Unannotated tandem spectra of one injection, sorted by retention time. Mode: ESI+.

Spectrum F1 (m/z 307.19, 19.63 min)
(179.097, 10)|(189.239, 4)|(191.218, 3)|(205.125, 4)|(212.968, 5)|(219.074, 19)|(221.021, 3)|(233.162, 3)|(243.216, 4)|(247.104, 7)|(249.222, 5)|(261.125, 19)|(263.241, 4)|(265.161, 4)|(271.107, 14)|(279.236, 4)|(289.075, 100)|(289.867, 4)

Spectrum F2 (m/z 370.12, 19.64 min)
(224.144, 8)|(261.211, 5)|(283.030, 6)|(299.230, 9)|(309.217, 7)|(313.141, 11)|(323.203, 7)|(323.994, 7)|(325.134, 9)|(326.166, 5)|(327.251, 12)|(333.367, 10)|(334.236, 9)|(335.212, 8)|(338.255, 8)|(351.140, 70)|(352.121, 100)|(353.121, 22)

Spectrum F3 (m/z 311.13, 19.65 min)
(161.002, 3)|(183.106, 3)|(199.006, 3)|(211.228, 8)|(213.120, 5)|(237.148, 3)|(239.190, 5)|(241.005, 3)|(251.137, 7)|(255.132, 5)|(265.129, 18)|(267.102, 3)|(269.138, 13)|(275.146, 7)|(279.224, 7)|(283.079, 10)|(293.113, 100)|(294.176, 6)

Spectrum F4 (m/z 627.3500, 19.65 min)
(477.310, 8)|(481.275, 11)|(483.365, 7)|(499.091, 99)|(500.091, 33)|(545.386, 6)|(565.296, 7)|(567.158, 12)|(569.282, 9)|(573.254, 8)|(581.052, 13)|(582.396, 7)|(583.182, 10)|(591.018, 26)|(591.908, 19)|(599.334, 8)|(609.092, 100)|(609.889, 9)

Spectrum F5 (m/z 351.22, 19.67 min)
(206.083, 7)|(223.076, 6)|(251.102, 5)|(266.984, 3)|(287.195, 4)|(288.094, 3)|(288.877, 3)|(291.153, 4)|(293.120, 3)|(295.127, 3)|(297.046, 5)|(305.167, 13)|(306.144, 3)|(315.177, 13)|(319.115, 5)|(323.206, 6)|(333.099, 100)|(334.199, 4)

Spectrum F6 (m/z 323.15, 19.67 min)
(160.970, 3)|(195.115, 54)|(219.147, 3)|(235.259, 7)|(239.148, 3)|(245.055, 3)|(251.092, 100)|(259.293, 3)|(261.117, 4)|(263.198, 10)|(277.204, 25)|(279.218, 3)|(281.194, 4)|(287.091, 18)|(291.013, 3)|(295.234, 7)|(304.342, 6)|(305.112, 93)

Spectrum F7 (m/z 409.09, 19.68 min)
(163.068, 3)|(165.063, 3)|(169.031, 4)|(175.172, 3)|(177.120, 11)|(193.129, 2)|(203.189, 10)|(204.064, 3)|(231.123, 13)|(281.135, 100)|(282.165, 5)|(295.184, 2)|(349.300, 2)|(362.125, 2)|(363.292, 8)|(373.068, 4)|(390.214, 9)|(391.241, 31)

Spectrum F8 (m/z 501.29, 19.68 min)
(261.031, 3)|(345.139, 6)|(359.196, 4)|(369.256, 4)|(373.247, 33)|(374.237, 6)|(379.359, 6)|(413.410, 5)|(429.262, 5)|(437.381, 5)|(441.418, 5)|(447.348, 4)|(455.233, 14)|(457.337, 12)|(465.145, 24)|(466.519, 4)|(483.183, 100)|(484.153, 14)

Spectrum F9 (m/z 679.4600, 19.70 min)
(275.266, 5)|(388.995, 8)|(455.072, 5)|(491.409, 5)|(548.338, 7)|(551.297, 13)|(559.299, 6)|(561.401, 5)|(603.526, 6)|(607.159, 5)|(617.428, 14)|(621.443, 35)|(625.461, 8)|(635.224, 6)|(641.411, 14)|(643.169, 32)|(644.104, 8)|(661.184, 100)

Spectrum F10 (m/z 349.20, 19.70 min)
(150.939, 6)|(165.054, 3)|(222.032, 5)|(251.165, 3)|(257.138, 4)|(271.103, 4)|(275.056, 3)|(285.272, 9)|(287.318, 6)|(289.087, 9)|(293.005, 3)|(303.182, 17)|(305.295, 5)|(313.123, 16)|(317.043, 4)|(330.317, 4)|(331.143, 100)|(332.072, 5)

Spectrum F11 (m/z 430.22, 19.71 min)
(191.011, 7)|(208.174, 3)|(220.065, 6)|(222.017, 8)|(244.007, 3)|(276.109, 4)|(294.154, 6)|(306.228, 5)|(348.097, 9)|(350.212, 3)|(356.149, 4)|(368.158, 5)|(376.312, 5)|(384.160, 11)|(394.151, 21)|(411.441, 19)|(412.243, 100)|(413.158, 10)

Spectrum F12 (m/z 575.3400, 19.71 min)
(321.066, 4)|(369.133, 5)|(387.251, 16)|(393.123, 4)|(415.313, 10)|(447.372, 12)|(510.684, 5)|(512.464, 4)|(515.290, 3)|(521.128, 5)|(529.035, 8)|(531.454, 8)|(539.209, 32)|(545.209, 5)|(548.407, 3)|(556.345, 4)|(557.169, 100)|(558.082, 9)

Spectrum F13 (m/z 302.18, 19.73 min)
(169.191, 2)|(186.028, 18)|(215.096, 17)|(228.241, 2)|(232.066, 100)|(242.151, 3)|(243.101, 3)|(246.033, 1)|(255.186, 2)|(256.019, 53)|(257.175, 3)|(258.047, 2)|(266.234, 3)|(269.884, 1)|(274.023, 2)|(283.117, 10)|(284.065, 51)|(285.192, 3)

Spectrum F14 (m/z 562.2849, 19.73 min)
(240.768, 32)|(326.844, 33)|(431.224, 39)|(434.169, 19)|(461.388, 16)|(498.581, 18)|(499.141, 36)|(502.135, 23)|(503.371, 27)|(515.364, 17)|(517.120, 51)|(519.066, 18)|(526.191, 43)|(527.078, 49)|(543.435, 98)|(544.186, 100)|(545.007, 59)|(545.630, 15)

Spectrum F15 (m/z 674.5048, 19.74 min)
(290.732, 7)|(291.251, 8)|(407.036, 9)|(425.267, 11)|(465.065, 5)|(528.361, 7)|(546.272, 9)|(547.154, 26)|(552.060, 5)|(568.365, 5)|(610.136, 8)|(629.513, 6)|(630.274, 10)|(637.385, 6)|(638.225, 11)|(639.168, 12)|(656.124, 26)|(657.031, 100)

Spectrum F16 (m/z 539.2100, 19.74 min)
(281.116, 50)|(367.160, 96)|(411.167, 10)|(412.107, 5)|(453.219, 100)|(459.333, 5)|(465.264, 5)|(467.172, 5)|(475.232, 7)|(476.357, 5)|(493.110, 7)|(494.118, 4)|(495.320, 9)|(502.571, 5)|(503.254, 17)|(520.374, 22)|(521.155, 50)|(522.121, 6)

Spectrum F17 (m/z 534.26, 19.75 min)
(344.837, 5)|(389.380, 4)|(407.166, 7)|(412.753, 6)|(431.004, 21)|(453.315, 6)|(471.098, 14)|(488.266, 11)|(489.099, 16)|(496.715, 4)|(497.359, 6)|(498.538, 19)|(499.285, 8)|(503.381, 4)|(505.860, 5)|(515.248, 15)|(516.404, 100)|(517.033, 74)

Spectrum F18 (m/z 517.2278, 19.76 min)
(331.244, 4)|(371.097, 7)|(389.302, 14)|(416.238, 8)|(431.077, 7)|(453.191, 5)|(455.184, 4)|(463.383, 6)|(471.125, 17)|(471.740, 6)|(472.313, 6)|(473.263, 7)|(475.217, 4)|(481.115, 27)|(484.892, 5)|(498.107, 8)|(499.061, 100)|(499.782, 12)

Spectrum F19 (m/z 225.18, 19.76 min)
(96.986, 4)|(108.961, 10)|(111.071, 5)|(119.054, 4)|(123.077, 22)|(133.055, 5)|(136.959, 25)|(149.184, 8)|(151.076, 9)|(165.126, 15)|(168.970, 9)|(179.028, 10)|(183.087, 12)|(189.065, 36)|(197.109, 19)|(207.013, 100)|(208.172, 7)|(210.063, 6)

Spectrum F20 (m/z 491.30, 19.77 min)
(345.047, 7)|(361.146, 3)|(362.889, 10)|(363.406, 7)|(364.117, 7)|(412.960, 4)|(427.223, 11)|(428.189, 8)|(429.221, 6)|(431.144, 5)|(437.188, 4)|(445.153, 9)|(453.829, 5)|(455.171, 18)|(456.152, 12)|(459.077, 4)|(473.142, 100)|(474.138, 4)

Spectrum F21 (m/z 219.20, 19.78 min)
(88.862, 21)|(106.932, 100)|(121.048, 3)|(145.136, 3)|(147.062, 4)|(149.008, 4)|(158.965, 8)|(161.091, 5)|(163.157, 10)|(165.157, 3)|(173.140, 6)|(174.013, 3)|(175.140, 7)|(177.045, 15)|(178.042, 5)|(190.986, 19)|(201.009, 40)|(203.087, 22)

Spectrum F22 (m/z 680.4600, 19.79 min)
(389.298, 6)|(563.243, 16)|(564.487, 13)|(591.347, 6)|(599.556, 6)|(618.883, 6)|(621.433, 14)|(622.316, 6)|(626.223, 9)|(635.132, 6)|(637.127, 7)|(644.119, 31)|(645.260, 20)|(662.022, 100)

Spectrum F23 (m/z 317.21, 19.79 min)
(175.015, 3)|(178.981, 3)|(189.127, 6)|(201.047, 3)|(205.248, 3)|(215.082, 3)|(219.229, 5)|(229.029, 4)|(243.235, 5)|(253.247, 8)|(257.046, 11)|(261.295, 4)|(271.048, 21)|(273.135, 4)|(275.094, 5)|(281.202, 11)|(289.131, 8)|(299.123, 100)

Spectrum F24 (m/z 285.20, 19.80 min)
(163.119, 3)|(185.158, 3)|(197.176, 4)|(199.255, 3)|(211.125, 4)|(223.144, 5)|(225.080, 8)|(227.100, 5)|(229.206, 3)|(239.253, 15)|(240.231, 3)|(241.044, 5)|(243.097, 13)|(249.058, 9)|(253.159, 5)|(257.100, 19)|(267.118, 100)|(268.210, 3)

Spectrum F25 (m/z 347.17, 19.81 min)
(187.073, 3)|(201.160, 3)|(219.085, 3)|(247.201, 3)|(255.099, 5)|(258.968, 34)|(269.250, 4)|(272.866, 24)|(283.239, 3)|(286.108, 5)|(286.885, 10)|(301.219, 10)|(302.247, 4)|(303.081, 5)|(311.258, 10)|(315.172, 4)|(319.201, 4)|(329.062, 100)

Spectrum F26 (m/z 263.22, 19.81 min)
(88.908, 19)|(106.973, 2)|(132.920, 31)|(150.986, 100)|(163.174, 2)|(175.145, 4)|(189.023, 4)|(201.205, 8)|(203.023, 10)|(207.083, 2)|(217.091, 8)|(219.006, 4)|(221.080, 5)|(227.228, 5)|(235.179, 3)|(245.022, 45)|(246.219, 2)|(248.074, 2)

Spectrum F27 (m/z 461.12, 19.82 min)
(211.183, 6)|(227.095, 6)|(255.212, 6)|(260.965, 5)|(293.192, 27)|(297.326, 4)|(315.013, 6)|(333.099, 10)|(361.128, 7)|(396.364, 4)|(401.207, 7)|(414.282, 5)|(415.059, 27)|(417.321, 13)|(424.259, 6)|(425.151, 33)|(442.217, 51)|(443.114, 100)

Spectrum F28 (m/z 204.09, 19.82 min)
(108.023, 1)|(122.103, 1)|(125.946, 64)|(129.979, 1)|(138.020, 10)|(144.121, 7)|(148.035, 2)|(158.051, 4)|(159.096, 1)|(160.101, 1)|(160.982, 4)|(161.951, 7)|(163.206, 3)|(168.062, 34)|(172.141, 2)|(174.100, 2)|(176.078, 8)|(186.008, 100)

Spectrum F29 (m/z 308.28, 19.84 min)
(195.150, 4)|(196.081, 4)|(219.175, 3)|(220.181, 3)|(238.021, 3)|(244.017, 4)|(248.118, 8)|(250.122, 4)|(262.099, 9)|(263.014, 100)|(264.225, 4)|(265.273, 3)|(267.027, 5)|(273.173, 6)|(279.952, 5)|(281.287, 6)|(290.173, 64)|(291.094, 18)

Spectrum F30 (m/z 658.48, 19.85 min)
(282.071, 9)|(503.503, 7)|(530.296, 44)|(531.157, 19)|(532.274, 8)|(572.476, 5)|(586.994, 13)|(597.376, 8)|(600.171, 7)|(612.426, 23)|(614.252, 10)|(615.315, 13)|(621.714, 9)|(622.279, 13)|(623.140, 24)|(629.031, 6)|(640.229, 100)|(641.207, 37)

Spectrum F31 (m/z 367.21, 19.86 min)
(169.204, 4)|(210.854, 3)|(220.945, 3)|(239.197, 6)|(271.100, 3)|(295.194, 7)|(303.261, 3)|(307.200, 5)|(321.133, 19)|(322.199, 4)|(323.102, 3)|(324.351, 4)|(331.148, 16)|(335.184, 5)|(339.207, 5)|(348.172, 13)|(349.116, 100)|(350.197, 9)

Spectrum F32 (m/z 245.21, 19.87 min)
(159.165, 2)|(160.935, 2)|(163.046, 2)|(171.197, 3)|(173.117, 2)|(174.945, 2)|(183.218, 2)|(184.808, 5)|(186.929, 3)|(189.037, 6)|(199.110, 10)|(201.143, 2)|(202.921, 6)|(209.148, 3)|(216.968, 15)|(227.036, 100)|(228.148, 4)|(229.152, 2)

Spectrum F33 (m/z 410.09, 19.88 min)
(163.022, 10)|(163.919, 6)|(169.170, 12)|(170.148, 9)|(249.071, 8)|(250.065, 16)|(268.123, 15)|(281.189, 35)|(282.143, 100)|(349.074, 7)|(363.991, 8)|(365.012, 13)|(367.173, 6)|(373.070, 13)|(374.173, 12)|(391.208, 32)|(392.149, 54)|(393.191, 7)

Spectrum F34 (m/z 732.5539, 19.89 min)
(356.331, 8)|(476.794, 10)|(514.526, 10)|(519.110, 9)|(601.231, 9)|(604.345, 40)|(605.111, 8)|(643.192, 8)|(666.617, 11)|(672.202, 14)|(678.001, 12)|(686.353, 11)|(688.303, 14)|(689.323, 18)|(696.546, 12)|(697.099, 16)|(714.142, 100)|(715.190, 27)

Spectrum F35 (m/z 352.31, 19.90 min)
(239.128, 2)|(240.298, 1)|(263.113, 1)|(288.126, 3)|(289.029, 1)|(293.217, 2)|(295.922, 2)|(306.113, 3)|(307.145, 100)|(308.161, 3)|(309.170, 2)|(310.184, 2)|(311.280, 3)|(316.321, 3)|(317.222, 3)|(333.706, 3)|(334.226, 30)|(335.117, 16)

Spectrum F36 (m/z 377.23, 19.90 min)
(187.211, 4)|(226.858, 4)|(231.012, 6)|(299.110, 7)|(303.179, 4)|(313.235, 8)|(315.139, 4)|(317.102, 15)|(318.164, 4)|(331.042, 16)|(332.144, 4)|(333.301, 9)|(341.345, 22)|(342.233, 4)|(345.147, 4)|(358.133, 8)|(359.136, 100)|(360.085, 6)

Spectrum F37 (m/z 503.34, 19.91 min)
(333.161, 5)|(357.170, 5)|(375.227, 33)|(376.107, 13)|(409.159, 5)|(421.281, 7)|(439.096, 6)|(441.185, 7)|(443.126, 9)|(449.155, 5)|(457.263, 14)|(459.186, 11)|(465.312, 6)|(467.147, 38)|(475.106, 6)|(484.690, 13)|(485.203, 100)|(486.308, 8)

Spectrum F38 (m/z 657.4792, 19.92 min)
(233.162, 13)|(290.984, 22)|(335.344, 8)|(383.270, 14)|(403.274, 8)|(406.710, 8)|(425.509, 10)|(511.284, 10)|(529.296, 55)|(530.220, 27)|(595.355, 13)|(597.078, 16)|(611.134, 13)|(613.063, 7)|(621.138, 24)|(622.029, 8)|(639.089, 100)|(640.231, 26)

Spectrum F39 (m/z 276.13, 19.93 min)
(183.041, 5)|(184.035, 8)|(186.042, 8)|(202.072, 7)|(214.136, 7)|(215.963, 16)|(219.045, 5)|(220.027, 5)|(230.168, 30)|(230.960, 6)|(233.154, 12)|(240.016, 18)|(241.105, 7)|(248.314, 15)|(257.164, 35)|(258.123, 100)|(259.302, 8)|(261.064, 5)

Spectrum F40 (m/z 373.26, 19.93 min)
(217.134, 6)|(227.154, 4)|(283.313, 9)|(299.094, 4)|(309.209, 10)|(311.128, 6)|(313.090, 8)|(315.140, 5)|(319.023, 5)|(327.192, 12)|(329.352, 13)|(331.154, 6)|(337.181, 20)|(341.148, 8)|(345.235, 7)|(354.231, 12)|(355.130, 100)|(356.149, 15)

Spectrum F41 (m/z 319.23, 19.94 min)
(173.057, 3)|(191.090, 4)|(203.075, 4)|(215.045, 3)|(219.113, 5)|(231.013, 5)|(241.161, 4)|(244.993, 5)|(255.180, 8)|(259.092, 7)|(261.150, 4)|(265.251, 4)|(273.073, 23)|(275.105, 4)|(283.054, 19)|(291.145, 6)|(301.117, 100)|(301.919, 8)

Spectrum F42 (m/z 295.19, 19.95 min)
(139.043, 3)|(161.100, 6)|(175.136, 3)|(193.121, 3)|(195.106, 5)|(203.076, 6)|(221.060, 100)|(225.115, 5)|(231.039, 5)|(235.109, 5)|(237.179, 9)|(239.099, 57)|(249.111, 23)|(252.970, 3)|(259.062, 11)|(267.068, 9)|(277.060, 75)|(278.046, 5)

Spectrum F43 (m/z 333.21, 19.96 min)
(205.998, 5)|(209.254, 3)|(219.211, 3)|(223.190, 3)|(245.108, 3)|(259.133, 3)|(269.166, 7)|(271.067, 3)|(273.185, 9)|(276.892, 4)|(279.241, 3)|(287.191, 16)|(289.267, 2)|(291.293, 3)|(297.198, 20)|(305.023, 5)|(315.067, 100)|(316.077, 10)

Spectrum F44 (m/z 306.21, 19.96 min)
(144.982, 4)|(174.071, 31)|(192.041, 14)|(202.258, 3)|(230.208, 8)|(232.256, 2)|(246.162, 4)|(247.077, 3)|(260.168, 6)|(262.006, 4)|(264.992, 3)|(270.247, 7)|(274.033, 2)|(278.062, 4)|(287.100, 4)|(288.182, 100)|(289.137, 14)|(291.135, 2)

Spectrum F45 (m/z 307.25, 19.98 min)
(88.939, 11)|(107.044, 5)|(132.946, 30)|(151.157, 5)|(174.122, 6)|(175.074, 5)|(177.046, 26)|(195.068, 100)|(200.950, 15)|(219.081, 15)|(245.016, 8)|(247.172, 6)|(261.156, 12)|(263.128, 7)|(271.099, 8)|(279.117, 5)|(288.175, 13)|(289.087, 85)

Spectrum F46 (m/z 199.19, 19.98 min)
(80.924, 7)|(82.899, 11)|(84.037, 10)|(96.999, 18)|(98.034, 12)|(111.052, 13)|(125.052, 6)|(129.100, 7)|(139.102, 9)|(140.043, 6)|(143.154, 13)|(153.048, 10)|(155.054, 8)|(157.106, 40)|(163.186, 6)|(171.103, 34)|(180.917, 100)|(182.085, 11)

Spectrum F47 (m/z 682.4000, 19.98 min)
(555.336, 26)|(585.268, 12)|(601.237, 15)|(606.176, 9)|(619.047, 10)|(620.666, 10)|(622.063, 14)|(623.276, 11)|(629.223, 14)|(638.277, 15)|(639.097, 9)|(646.273, 14)|(647.132, 23)|(651.151, 11)|(654.377, 13)|(663.414, 20)|(664.062, 100)|(664.961, 32)

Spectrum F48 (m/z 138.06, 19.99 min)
(67.079, 2)|(68.965, 4)|(82.002, 4)|(84.000, 1)|(91.884, 2)|(95.923, 62)|(96.878, 56)|(109.974, 30)|(110.995, 10)|(120.085, 21)|(120.955, 2)|(138.058, 100)

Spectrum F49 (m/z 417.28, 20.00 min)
(249.043, 6)|(289.354, 4)|(290.010, 5)|(303.371, 4)|(329.196, 4)|(335.187, 4)|(339.302, 4)|(343.150, 4)|(353.430, 8)|(357.130, 12)|(363.143, 7)|(371.244, 15)|(373.181, 6)|(381.290, 17)|(385.163, 4)|(389.284, 5)|(399.140, 100)|(400.106, 8)

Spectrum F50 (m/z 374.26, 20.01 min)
(262.142, 7)|(284.110, 5)|(301.142, 5)|(303.900, 10)|(311.006, 6)|(318.213, 10)|(324.100, 8)|(328.237, 14)|(329.200, 13)|(330.223, 14)|(331.300, 6)|(338.132, 13)|(339.286, 7)|(342.293, 14)|(343.332, 8)|(355.264, 13)|(356.125, 100)|(357.132, 32)

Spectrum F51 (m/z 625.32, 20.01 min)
(211.141, 9)|(411.463, 6)|(423.168, 10)|(437.095, 100)|(438.215, 9)|(464.381, 11)|(479.161, 6)|(497.176, 26)|(560.904, 9)|(562.361, 6)|(563.420, 9)|(565.319, 8)|(579.274, 9)|(581.306, 20)|(589.123, 28)|(606.414, 6)|(607.172, 96)|(608.160, 22)

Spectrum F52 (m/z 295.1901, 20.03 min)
(162.120, 6)|(221.074, 59)|(221.923, 97)|(236.028, 7)|(237.122, 8)|(238.122, 10)|(239.131, 35)|(240.086, 72)|(249.971, 20)|(253.313, 10)|(260.093, 8)|(261.146, 8)|(264.033, 6)|(268.068, 8)|(269.201, 6)|(277.232, 30)|(278.050, 100)|(279.168, 7)

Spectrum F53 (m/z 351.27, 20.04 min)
(133.058, 15)|(157.035, 4)|(176.963, 11)|(201.128, 9)|(206.000, 4)|(239.155, 30)|(245.001, 5)|(250.233, 4)|(287.036, 6)|(289.189, 4)|(291.223, 10)|(305.056, 17)|(307.042, 14)|(309.063, 4)|(315.159, 19)|(322.992, 5)|(333.138, 100)|(333.985, 6)

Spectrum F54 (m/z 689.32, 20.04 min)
(487.120, 6)|(502.845, 6)|(531.068, 6)|(545.107, 7)|(560.751, 6)|(561.360, 59)|(562.666, 7)|(573.332, 10)|(627.384, 7)|(639.253, 6)|(643.125, 18)|(644.181, 18)|(645.328, 8)|(652.311, 19)|(653.152, 38)|(657.283, 7)|(670.214, 11)|(671.087, 100)

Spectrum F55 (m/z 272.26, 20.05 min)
(103.960, 100)|(200.084, 6)|(212.136, 10)|(213.136, 7)|(214.226, 5)|(215.967, 9)|(226.055, 5)|(226.983, 7)|(230.144, 8)|(231.099, 4)|(236.122, 11)|(239.958, 8)|(241.084, 3)|(244.231, 3)|(251.040, 3)|(254.064, 33)|(255.221, 6)|(257.133, 7)

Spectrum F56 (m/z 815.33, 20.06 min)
(281.076, 13)|(299.126, 4)|(367.183, 19)|(385.109, 5)|(453.216, 32)|(471.113, 30)|(539.126, 34)|(557.193, 30)|(625.238, 44)|(643.208, 24)|(669.183, 2)|(687.248, 6)|(711.332, 39)|(729.172, 37)|(778.803, 2)|(797.191, 5)|(802.798, 2)|(815.329, 100)

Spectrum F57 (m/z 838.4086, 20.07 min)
(258.903, 26)|(276.928, 31)|(326.783, 49)|(344.949, 77)|(362.964, 54)|(430.853, 95)|(448.997, 55)|(498.402, 20)|(517.068, 100)|(534.921, 33)|(603.058, 64)|(620.715, 26)|(689.047, 49)|(706.891, 27)|(776.143, 18)|(792.965, 25)|(819.630, 24)|(820.471, 29)

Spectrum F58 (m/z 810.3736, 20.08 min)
(326.660, 4)|(345.053, 11)|(363.188, 3)|(431.037, 9)|(449.002, 8)|(498.241, 4)|(517.083, 19)|(534.817, 10)|(575.391, 3)|(603.003, 15)|(621.098, 13)|(688.869, 17)|(706.960, 26)|(774.277, 8)|(774.859, 19)|(791.091, 6)|(792.177, 7)|(792.951, 100)

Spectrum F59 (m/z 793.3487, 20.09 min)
(258.747, 14)|(277.082, 12)|(326.832, 13)|(344.869, 33)|(363.105, 21)|(382.320, 14)|(430.884, 68)|(448.792, 38)|(517.087, 63)|(534.889, 22)|(602.909, 81)|(621.106, 28)|(689.180, 36)|(706.875, 100)|(748.914, 17)|(749.529, 13)|(756.799, 12)|(774.945, 100)

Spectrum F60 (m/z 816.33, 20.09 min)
(367.181, 24)|(453.170, 29)|(454.126, 32)|(471.117, 29)|(472.153, 15)|(539.176, 36)|(540.191, 36)|(557.178, 28)|(558.207, 26)|(625.299, 29)|(626.169, 38)|(643.218, 21)|(644.205, 24)|(711.284, 22)|(712.173, 45)|(729.216, 16)|(730.289, 35)|(816.322, 100)

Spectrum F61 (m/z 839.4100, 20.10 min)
(259.022, 17)|(327.863, 15)|(344.986, 90)|(346.125, 24)|(412.863, 18)|(431.028, 100)|(432.060, 36)|(449.001, 31)|(516.719, 43)|(535.093, 18)|(603.036, 29)|(604.122, 17)|(621.126, 25)|(622.041, 20)|(690.111, 29)|(706.982, 21)|(707.990, 41)|(820.978, 71)

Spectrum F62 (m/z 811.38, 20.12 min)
(327.916, 4)|(344.898, 5)|(346.105, 5)|(362.948, 3)|(430.944, 4)|(431.990, 10)|(516.945, 5)|(517.943, 8)|(536.025, 5)|(604.081, 14)|(622.185, 4)|(671.667, 4)|(689.990, 14)|(707.929, 27)|(774.980, 5)|(775.921, 20)|(792.926, 8)|(793.832, 100)

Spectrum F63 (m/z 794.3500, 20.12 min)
(345.086, 30)|(431.129, 69)|(431.938, 77)|(499.747, 32)|(516.735, 49)|(518.075, 90)|(603.582, 61)|(604.143, 56)|(621.864, 57)|(671.392, 64)|(688.870, 61)|(690.160, 41)|(706.561, 39)|(707.319, 32)|(707.909, 64)|(758.364, 44)|(776.115, 100)|(777.096, 31)

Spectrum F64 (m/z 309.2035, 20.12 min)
(163.093, 3)|(220.023, 3)|(223.158, 5)|(239.128, 5)|(247.277, 4)|(249.154, 12)|(250.106, 5)|(251.133, 6)|(253.042, 4)|(263.033, 14)|(265.234, 6)|(267.142, 5)|(273.271, 15)|(277.028, 7)|(281.162, 8)|(290.175, 10)|(291.061, 100)|(292.106, 4)

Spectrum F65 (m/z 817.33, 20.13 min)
(453.181, 53)|(454.118, 65)|(471.182, 55)|(472.268, 35)|(473.156, 43)|(540.206, 77)|(541.227, 48)|(557.142, 41)|(558.204, 68)|(559.159, 46)|(626.227, 100)|(627.227, 76)|(644.301, 70)|(645.328, 44)|(712.230, 79)|(713.250, 86)|(730.294, 67)|(731.297, 67)

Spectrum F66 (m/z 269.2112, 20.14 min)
(124.973, 3)|(141.008, 2)|(151.116, 1)|(155.080, 3)|(169.098, 1)|(170.973, 14)|(185.130, 2)|(187.122, 2)|(199.203, 2)|(205.151, 1)|(213.150, 3)|(223.142, 13)|(226.185, 1)|(227.146, 2)|(233.095, 5)|(241.142, 3)|(251.115, 100)|(251.998, 1)

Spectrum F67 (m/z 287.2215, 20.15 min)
(116.026, 2)|(159.998, 2)|(168.130, 2)|(214.219, 3)|(216.266, 2)|(228.065, 4)|(229.052, 6)|(232.140, 3)|(242.105, 4)|(243.148, 3)|(244.147, 3)|(246.013, 4)|(252.114, 4)|(256.081, 3)|(260.081, 11)|(270.120, 100)|(271.189, 3)|(276.325, 2)

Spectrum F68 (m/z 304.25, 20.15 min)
(206.195, 1)|(217.963, 1)|(230.053, 2)|(231.183, 2)|(231.952, 1)|(234.255, 3)|(236.275, 2)|(244.095, 3)|(245.115, 2)|(258.100, 3)|(259.203, 1)|(263.123, 1)|(268.005, 4)|(269.076, 14)|(276.127, 4)|(276.987, 2)|(286.157, 30)|(287.028, 100)

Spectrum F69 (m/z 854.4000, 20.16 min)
(496.330, 50)|(535.475, 47)|(556.468, 28)|(568.297, 15)|(573.202, 14)|(661.088, 64)|(696.702, 19)|(706.080, 18)|(725.623, 64)|(726.412, 16)|(790.484, 14)|(792.666, 52)|(794.574, 20)|(807.926, 18)|(812.771, 43)|(818.206, 27)|(836.325, 100)|(837.175, 33)

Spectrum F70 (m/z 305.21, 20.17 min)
(191.016, 7)|(217.129, 3)|(221.106, 3)|(227.120, 6)|(231.010, 3)|(241.167, 5)|(243.117, 3)|(245.184, 4)|(247.146, 2)|(249.119, 3)|(259.106, 11)|(260.021, 3)|(261.199, 3)|(269.042, 9)|(273.126, 3)|(277.125, 4)|(287.071, 100)|(288.030, 15)

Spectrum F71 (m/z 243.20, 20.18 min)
(143.126, 2)|(159.062, 2)|(169.080, 4)|(172.082, 2)|(173.181, 2)|(183.038, 5)|(185.166, 1)|(187.000, 3)|(196.974, 8)|(198.142, 2)|(199.129, 3)|(199.882, 3)|(200.963, 6)|(207.011, 11)|(211.206, 1)|(215.020, 15)|(225.104, 100)|(226.034, 5)

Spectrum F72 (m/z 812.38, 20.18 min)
(307.211, 7)|(497.416, 8)|(525.402, 6)|(537.060, 6)|(598.225, 6)|(605.409, 14)|(608.238, 7)|(671.655, 5)|(684.281, 19)|(690.992, 23)|(708.953, 13)|(712.552, 14)|(714.316, 6)|(732.396, 7)|(753.951, 6)|(768.238, 7)|(794.273, 86)|(795.151, 100)

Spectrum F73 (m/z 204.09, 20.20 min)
(84.000, 1)|(125.867, 49)|(134.070, 1)|(137.928, 7)|(143.942, 2)|(148.069, 1)|(158.029, 2)|(160.137, 1)|(162.178, 5)|(162.960, 1)|(167.933, 34)|(175.144, 2)|(176.178, 7)|(177.073, 1)|(185.988, 100)|(187.212, 3)|(189.174, 4)

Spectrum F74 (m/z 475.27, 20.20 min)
(311.347, 5)|(313.379, 9)|(347.249, 16)|(363.342, 6)|(383.018, 11)|(411.340, 7)|(412.197, 7)|(413.245, 9)|(429.205, 8)|(430.190, 9)|(431.080, 9)|(438.311, 7)|(439.145, 26)|(443.314, 6)|(445.213, 5)|(456.234, 22)|(457.141, 100)|(458.149, 6)

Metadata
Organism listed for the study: Coral reef sea water
Mass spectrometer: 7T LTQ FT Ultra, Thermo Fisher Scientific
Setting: near-shore hard bottom reef
Treatment: off reef seawater
Method: reverse phase LC, positive ESI, FT-ICR
Material: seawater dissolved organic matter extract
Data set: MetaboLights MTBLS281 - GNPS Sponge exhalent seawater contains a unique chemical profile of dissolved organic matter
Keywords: Coral reef sea water
